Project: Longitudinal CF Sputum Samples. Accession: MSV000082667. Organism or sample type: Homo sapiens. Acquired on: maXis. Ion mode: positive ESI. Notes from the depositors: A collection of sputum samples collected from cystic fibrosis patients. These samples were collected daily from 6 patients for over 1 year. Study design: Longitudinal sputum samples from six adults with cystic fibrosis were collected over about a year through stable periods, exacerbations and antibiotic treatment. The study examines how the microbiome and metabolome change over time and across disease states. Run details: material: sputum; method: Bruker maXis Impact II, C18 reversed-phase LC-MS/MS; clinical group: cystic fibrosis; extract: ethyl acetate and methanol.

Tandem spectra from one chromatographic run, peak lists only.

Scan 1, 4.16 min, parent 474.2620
86.0967|948
129.1054|443
136.0736|754
253.1662|564
254.1715|412
257.1686|435
270.1927|468
278.1555|999
286.1382|435
328.1532|349
392.1769|521
413.2171|420
426.3260|506
448.7794|347

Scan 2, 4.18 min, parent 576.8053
120.0813|542
219.1484|999
220.1540|86
230.0768|122
247.1445|472
288.2018|79
343.1605|57
361.1878|83
362.2025|70
417.2455|64
476.2077|85
564.3151|364
565.3162|81
576.8048|348

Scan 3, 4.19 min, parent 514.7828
86.0975|165
171.1109|258
173.1423|108
199.1781|268
203.1129|103
215.1353|139
227.1749|98
231.1649|189
284.1954|999
328.1036|99
344.2518|96
352.2612|117
369.2808|121
397.2783|581

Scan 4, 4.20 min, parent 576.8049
120.0802|413
201.1197|143
219.1479|999
220.1529|327
236.1487|121
247.1438|540
288.2025|180
362.2013|116
476.2106|208
508.5217|120
564.3120|376
574.8149|157
575.3044|265
576.8075|308

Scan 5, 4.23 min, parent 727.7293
187.1438|999
188.1435|105
197.1292|75
215.1380|371
230.0779|62
330.1719|86
375.1765|96
377.1623|62
502.2740|65
573.2725|99
591.2723|60
654.3037|60
725.8650|61
727.7245|223

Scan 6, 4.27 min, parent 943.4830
230.1686|461
276.1363|576
327.1606|466
405.2162|999
446.2282|419
611.8201|423
773.2335|398
799.1923|377
826.9073|576
856.0234|847
886.8224|402
899.7938|466
918.4379|512
940.5279|520

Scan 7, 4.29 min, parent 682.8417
263.1379|999
264.1364|97
284.1259|97
354.1573|86
431.1827|90
449.2057|148
479.2345|97
479.5780|97
508.2644|111
509.8240|113
537.7827|91
656.2224|94
661.0410|109
672.9435|104

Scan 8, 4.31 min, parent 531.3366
129.1034|377
157.0977|145
159.0933|208
185.0902|248
187.1432|999
188.1403|169
215.1376|256
240.1330|187
270.1488|159
283.1740|126
339.1643|147
357.1835|131
364.2400|131
497.3267|196

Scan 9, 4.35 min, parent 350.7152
106.0686|247
114.0379|513
145.0777|120
160.0444|999
173.0706|132
189.0685|130
201.0615|146
201.1216|439
202.1296|177
222.0889|212
229.1152|378
259.0749|244
305.0925|170
335.1472|119

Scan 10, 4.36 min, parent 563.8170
86.0938|999
173.1252|596
185.1635|359
209.1105|366
229.1504|775
294.1510|526
295.1478|438
302.1713|839
352.2031|498
356.2002|479
373.2325|438
431.5141|369
449.2308|495
458.1301|359

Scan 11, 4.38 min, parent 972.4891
473.1920|154
501.1797|346
554.2068|137
572.2185|603
573.2140|160
643.2527|999
643.3167|109
644.2561|288
645.2575|144
743.3990|127
756.3418|767
757.3420|221
855.4000|290
856.4143|287

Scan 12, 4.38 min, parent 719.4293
228.1326|238
243.1358|249
246.0901|883
341.2206|441
358.2099|301
359.1739|999
440.2803|393
472.2555|949
473.2696|293
554.3086|266
571.3264|472
572.3245|434
671.8225|246
717.7341|518

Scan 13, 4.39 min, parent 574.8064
87.1016|50
201.1270|69
213.0937|46
343.1660|49
351.7029|53
353.1954|47
354.1784|47
397.2432|103
475.9084|55
525.2697|181
525.7800|115
526.2763|76
564.3016|48
574.8043|999

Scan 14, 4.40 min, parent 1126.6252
137.0931|25
140.0701|25
366.1413|54
526.1075|27
539.9587|40
595.2786|30
682.2106|26
741.8582|35
930.5963|31
982.1055|33
1005.1674|31
1033.2059|27
1057.4639|26
1126.6266|999

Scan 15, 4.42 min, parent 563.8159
120.0803|445
141.0665|262
173.1287|725
197.1311|394
201.1173|423
254.1669|477
255.1603|263
284.1627|242
312.1551|999
313.1532|314
351.7014|859
379.2358|422
397.2473|499
407.2274|490

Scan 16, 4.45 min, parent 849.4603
203.1154|82
318.1709|85
326.1746|82
412.1506|84
475.2524|85
574.2899|338
575.2908|110
671.3086|88
683.0389|82
785.0604|83
793.9205|80
807.9977|76
845.7057|89
849.4574|999

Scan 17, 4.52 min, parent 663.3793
86.0988|182
173.1299|999
174.1345|222
201.1248|695
288.1551|169
375.1750|226
428.2818|370
442.2658|436
443.2616|169
457.7417|231
545.2702|196
587.3203|476
588.3325|192
591.3480|540

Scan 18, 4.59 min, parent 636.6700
120.0796|490
126.0583|86
219.1499|999
220.1545|278
247.1447|442
274.1564|99
361.6912|86
476.2046|92
517.3116|143
540.6625|93
579.8097|103
587.3314|99
631.6754|83
636.6742|130

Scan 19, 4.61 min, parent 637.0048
120.0830|263
214.1196|90
219.1496|999
230.0750|79
247.1424|228
476.2160|73
512.2647|84
517.3024|97
522.3013|83
567.8011|79
586.8209|81
603.3399|75
635.3488|87
636.9966|208

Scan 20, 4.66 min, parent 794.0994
136.0761|365
201.1235|186
229.1552|220
381.1616|186
407.7341|999
489.2732|446
489.7682|327
631.3339|228
645.3423|268
645.8277|207
701.8903|511
702.3759|234
783.4175|191
784.4210|183

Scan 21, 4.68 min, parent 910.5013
169.1321|387
170.1359|197
197.1254|162
229.1543|999
231.1176|122
373.1490|234
425.2860|376
458.2379|294
459.2546|140
486.2428|470
583.2843|223
654.3582|261
682.3560|633
683.3662|140

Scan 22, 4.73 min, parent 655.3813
246.0914|609
247.0893|253
325.1873|289
359.1740|999
425.2400|229
440.2909|234
442.2625|965
443.2632|248
472.2613|594
473.2590|298
543.3311|298
571.3278|878
572.3269|235
622.3607|232

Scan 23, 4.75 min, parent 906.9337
231.0939|78
258.1197|69
267.1355|66
462.7574|69
480.2090|72
631.5518|83
753.7387|67
767.3069|86
769.3624|73
854.8823|64
862.9152|131
877.1317|73
881.0147|88
906.9337|999

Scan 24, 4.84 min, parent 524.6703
106.0636|214
114.0366|93
160.0433|999
173.0900|89
174.0542|99
189.0659|90
201.0662|142
208.1093|162
288.8452|97
296.1509|88
333.0898|495
354.1520|91
358.1826|95
470.7398|99

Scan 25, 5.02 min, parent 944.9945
215.1540|186
315.2284|214
661.2736|269
741.6979|173
766.4424|173
770.3455|247
821.9681|251
837.9956|236
868.8886|192
907.4646|177
930.2703|214
941.7306|238
942.9333|186
944.9927|999

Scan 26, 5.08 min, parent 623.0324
187.1060|99
223.0794|103
236.0969|108
240.1432|117
269.9348|100
351.9655|102
354.9775|122
413.9789|172
455.9896|106
477.9942|156
540.0112|738
540.1163|104
606.9423|116
623.0322|999

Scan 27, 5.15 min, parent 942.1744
143.0589|398
175.1060|284
305.1475|304
389.2422|323
450.2287|405
557.4725|343
562.9702|424
564.3325|496
647.2900|287
662.3860|685
801.3824|320
859.3290|349
880.4728|297
942.1669|999

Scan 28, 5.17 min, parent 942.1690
166.0631|983
223.1697|785
243.1083|737
359.1609|849
405.1817|690
450.2348|730
629.0361|999
660.6320|801
774.4252|809
775.4686|983
881.9669|690
898.3961|674
904.8544|705
919.4782|682

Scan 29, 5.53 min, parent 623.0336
157.0480|139
185.1351|121
267.9407|126
269.9335|148
331.9569|124
393.9712|286
415.9680|221
454.2955|120
455.9849|195
456.9960|134
477.9861|312
532.5617|149
540.0051|782
623.0308|999

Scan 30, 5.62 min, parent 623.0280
272.0902|149
343.1950|134
351.0205|151
393.9721|262
413.9749|133
414.7342|147
415.9883|204
467.3831|153
475.9916|198
477.9901|436
480.7843|133
540.0046|909
558.0122|276
623.0308|999

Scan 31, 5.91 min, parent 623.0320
85.0538|192
120.0818|187
245.9322|185
267.9545|178
331.9544|266
351.9654|214
352.9756|210
360.1838|178
415.9635|629
478.0097|199
491.2915|241
540.0012|945
558.0186|236
623.0328|999

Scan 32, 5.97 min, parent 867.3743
120.0837|61
129.1001|61
137.1327|71
338.0598|74
453.1650|999
454.1656|293
455.1689|126
519.2872|64
603.5303|110
603.5688|84
604.5483|84
605.5463|244
606.5516|67
641.9324|76

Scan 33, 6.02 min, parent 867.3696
95.0854|71
184.0793|60
229.1570|61
433.1970|65
453.1661|999
454.1712|166
455.1812|105
601.3568|62
604.5442|103
605.5479|145
606.5541|101
607.5784|73
810.5391|61
835.1197|69

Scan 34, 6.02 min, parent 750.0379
184.0743|118
203.1015|150
335.2211|110
339.2917|113
340.2906|104
361.2745|164
362.2922|84
437.1929|999
438.1958|254
563.5282|105
605.5455|168
606.5656|91
746.6165|130
747.5958|139

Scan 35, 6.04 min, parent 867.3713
166.0592|32
184.0851|36
185.1348|31
241.1483|32
437.1846|81
453.1666|999
453.2345|37
454.1699|218
455.1661|97
603.5276|37
605.5427|164
606.5523|86
725.4357|32
787.9458|39

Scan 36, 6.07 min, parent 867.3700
437.1856|29
453.1664|999
454.1716|245
455.1661|146
605.5505|21

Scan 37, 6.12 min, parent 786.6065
184.0729|750
185.0794|57
263.2353|71
265.2515|107
266.2550|36
267.2662|47
339.2898|42
352.2811|47
601.5170|38
603.5342|650
604.5311|202
604.9794|36
605.5502|999
606.5516|111

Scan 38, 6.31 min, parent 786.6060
184.0744|224
185.0807|21
337.2818|22
339.2825|54
350.2657|27
352.2849|35
601.5223|42
602.5170|35
603.5352|662
604.5408|157
605.5485|999
606.5549|104
784.5800|32

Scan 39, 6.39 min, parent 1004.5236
136.0754|224
283.1297|854
295.1076|274
361.2685|269
396.1565|140
414.1706|999
502.2935|334
513.2357|361
701.3025|196
857.4203|166
866.7955|223
910.4949|155
964.5006|218
965.4882|220

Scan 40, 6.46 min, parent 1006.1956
136.0738|190
283.1274|752
295.1119|213
414.1685|999
415.1727|267
513.2372|312
514.2344|171
866.8052|203
911.1423|190
964.8480|174
965.4929|129
998.8475|141
1004.1827|171
1004.5192|439

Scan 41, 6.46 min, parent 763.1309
184.0748|999
185.0802|146
339.2928|126
576.5034|124
577.5163|492
578.5300|182
579.5280|108
679.3737|72
759.5709|76
760.1417|68
760.5795|238
761.5815|110
761.6144|109
763.1195|135

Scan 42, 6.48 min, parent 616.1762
120.0776|33
156.1018|35
235.1472|39
277.1603|34
284.1187|34
293.9190|37
337.1102|36
350.8621|32
357.3879|38
557.1639|555
558.1655|220
559.1628|52
614.1920|55
616.1743|999

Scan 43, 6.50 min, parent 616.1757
178.0883|33
211.1502|34
235.1417|37
300.1515|33
457.1466|33
555.1778|36
555.2054|32
557.1625|306
558.1680|137
559.1692|43
567.3696|34
614.1778|72
614.3529|43
616.1772|999

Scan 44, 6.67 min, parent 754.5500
155.0824|132
184.0732|610
260.1894|107
337.2720|262
361.2726|286
362.2847|166
363.2916|129
382.2659|176
383.2754|146
495.3489|220
611.5330|152
612.5268|119
613.5499|121
754.5434|999

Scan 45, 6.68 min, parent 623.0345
111.0792|156
202.9979|155
246.9162|176
289.9417|222
393.9644|254
455.9897|156
473.7158|184
475.9912|161
478.0026|323
494.0260|159
540.0038|831
558.0104|217
559.0118|153
623.0257|999

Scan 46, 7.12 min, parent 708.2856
60.0715|41
129.0985|25
184.0735|557
185.0755|33
185.0984|24
186.0785|27
365.1350|999
365.2955|28
366.1388|231
367.1437|37
399.1901|24
448.7216|24
662.1608|30
706.5980|34

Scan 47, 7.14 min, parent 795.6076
124.9984|82
184.0724|999
339.2884|113
341.3035|74
361.2763|64
365.1449|58
533.4253|58
605.5482|184
606.5578|284
607.5546|243
608.5571|66
655.5622|122
792.9124|58
795.6044|60

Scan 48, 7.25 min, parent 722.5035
133.0868|102
165.0895|38
184.0735|999
185.0749|48
235.1315|40
247.2047|56
291.2276|91
317.2445|33
337.2764|115
578.5277|50
579.3364|44
585.5155|40
720.5856|104
722.5077|126

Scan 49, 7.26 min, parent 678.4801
121.0625|77
133.0838|117
140.0679|59
177.1092|74
184.0732|999
191.1083|60
209.1137|73
247.2014|166
273.2192|99
291.2281|146
292.2407|82
341.3039|59
551.3326|77
676.5599|61

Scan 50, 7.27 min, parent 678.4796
124.9974|59
133.0869|129
134.0921|102
147.0813|139
177.1129|325
184.0732|999
209.1147|79
211.1347|78
247.2060|120
291.2322|325
292.2375|80
335.2537|68
661.4505|95
663.4477|89

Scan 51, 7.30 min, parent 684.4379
169.0671|130
175.0927|128
264.2684|111
291.2058|115
323.1808|106
342.1539|111
369.2709|147
373.0119|159
408.0684|111
467.8175|120
591.3511|116
635.1041|104
679.3384|137
684.4432|999

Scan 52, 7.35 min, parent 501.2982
120.9653|34
195.0009|35
287.0589|25
341.3028|89
361.2800|35
363.2786|25
390.0089|27
443.2517|104
446.1872|30
461.2629|999
462.2640|48
486.2807|40
487.0470|27
495.2415|27

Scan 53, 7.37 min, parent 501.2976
115.0732|56
137.1360|52
164.0147|44
185.0810|56
302.1403|46
341.3054|345
361.2744|92
379.0348|58
381.2987|90
415.7204|66
443.2558|114
461.2633|999
462.2614|74
478.2389|64

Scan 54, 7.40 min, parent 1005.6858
86.0950|85
309.0811|58
456.1565|92
524.3688|999
525.3696|394
526.3745|69
546.3434|71
547.3546|113
548.3423|59
606.5504|74
880.4572|68
900.5567|64
928.4308|57
987.2500|60

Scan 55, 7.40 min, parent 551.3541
103.0416|97
105.0676|87
125.0006|113
173.0217|126
184.0741|999
185.0750|84
200.0159|87
263.0615|86
312.2885|83
353.1777|100
400.7486|81
407.0098|74
425.3015|105
551.3515|914

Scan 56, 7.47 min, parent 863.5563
184.0728|119
207.9937|93
245.2231|79
247.2511|76
341.3060|153
601.5172|146
602.5162|98
603.5391|999
604.5381|518
605.5494|546
606.5720|184
718.0432|109
733.7410|73
844.6088|77

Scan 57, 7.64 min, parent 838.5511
168.0647|75
184.0718|999
208.0005|100
209.0081|75
341.3032|97
577.5190|98
578.5200|80
652.5516|129
653.5438|313
654.5460|188
655.5668|419
656.5714|103
776.5961|99
777.6008|97

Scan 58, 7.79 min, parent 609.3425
184.0725|193
185.0773|124
252.2652|82
267.1190|93
280.2627|96
297.1302|86
366.2537|83
425.1262|81
425.3226|74
475.2717|87
526.5240|74
563.9717|79
607.3119|80
609.3394|999

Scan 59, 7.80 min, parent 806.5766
95.0867|72
125.0012|51
184.0737|999
185.1323|49
201.1241|60
337.2810|116
362.2749|58
390.3020|53
605.5455|60
619.5364|60
621.5385|50
627.5347|57
751.5211|59
806.5725|141

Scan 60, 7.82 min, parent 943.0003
204.0873|238
274.0919|204
292.1006|155
338.1244|85
366.1370|999
367.1405|104
520.4987|131
569.2175|110
657.2374|459
657.3759|82
658.2390|142
683.4219|80
815.3408|91
844.6146|197
